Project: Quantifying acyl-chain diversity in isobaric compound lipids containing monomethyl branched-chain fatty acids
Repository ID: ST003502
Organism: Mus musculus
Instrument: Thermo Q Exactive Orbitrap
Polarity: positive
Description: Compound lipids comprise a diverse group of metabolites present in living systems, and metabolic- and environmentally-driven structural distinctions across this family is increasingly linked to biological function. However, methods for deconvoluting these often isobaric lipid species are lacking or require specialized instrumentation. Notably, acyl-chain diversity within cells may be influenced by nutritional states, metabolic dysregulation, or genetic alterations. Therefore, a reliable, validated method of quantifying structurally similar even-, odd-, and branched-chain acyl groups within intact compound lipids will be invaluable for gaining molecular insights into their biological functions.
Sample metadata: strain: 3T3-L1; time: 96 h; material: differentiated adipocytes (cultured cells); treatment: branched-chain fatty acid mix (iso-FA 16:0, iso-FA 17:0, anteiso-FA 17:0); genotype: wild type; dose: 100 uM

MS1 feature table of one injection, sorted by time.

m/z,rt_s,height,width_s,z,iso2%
810.5994,62,1.7e6,4,-,-
429.2398,62,1.3e6,4,1,-
549.4875,62,7.8e5,5,-,-
742.6164,62,7.2e5,4,-,-
746.5682,62,6.1e5,4,-,-
654.5665,62,5.2e5,5,1,-
663.4530,62,4.8e5,4,1,-
813.6856,62,4.8e5,4,-,-
682.5976,62,4.3e5,5,-,-
577.5186,62,4.2e5,5,-,-
799.6777,62,3.9e5,4,-,-
547.4716,62,3.7e5,5,-,-
804.5484,62,3.5e5,4,-,-
766.5740,62,3.4e5,4,-,-
680.5821,62,3.2e5,5,-,-
575.5026,62,3.1e5,5,-,-
829.7236,62,3.1e5,6,-,-
627.5353,62,2.5e5,3,-,-
765.6787,63,2.5e5,5,-,-
520.5085,65,1.7e6,5,1,-
565.5662,65,9.7e5,5,-,-
537.5354,65,8.3e5,5,1,-
593.5976,65,3.8e5,5,-,-
518.4927,65,2.7e5,5,1,-
730.5381,67,1.5e6,1,1,-
825.6941,67,1.4e6,1,1,-
806.5695,67,1.4e6,2,1,-
827.7094,67,1.2e6,1,1,-
739.5974,67,1.1e6,1,1,-
746.5686,67,9.1e5,1,1,-
853.7248,67,8.6e5,1,1,-
766.6912,67,8.2e5,6,1,-
844.7386,67,7.8e5,6,1,-
756.5532,67,7.8e5,2,1,-
801.7665,67,7.5e5,6,1,-
767.6285,67,7.5e5,2,1,-
790.6916,67,7.4e5,6,1,-
706.5381,67,7.3e5,2,1,-
841.6674,67,7.1e5,1,1,-
806.7229,67,6.9e5,6,1,-
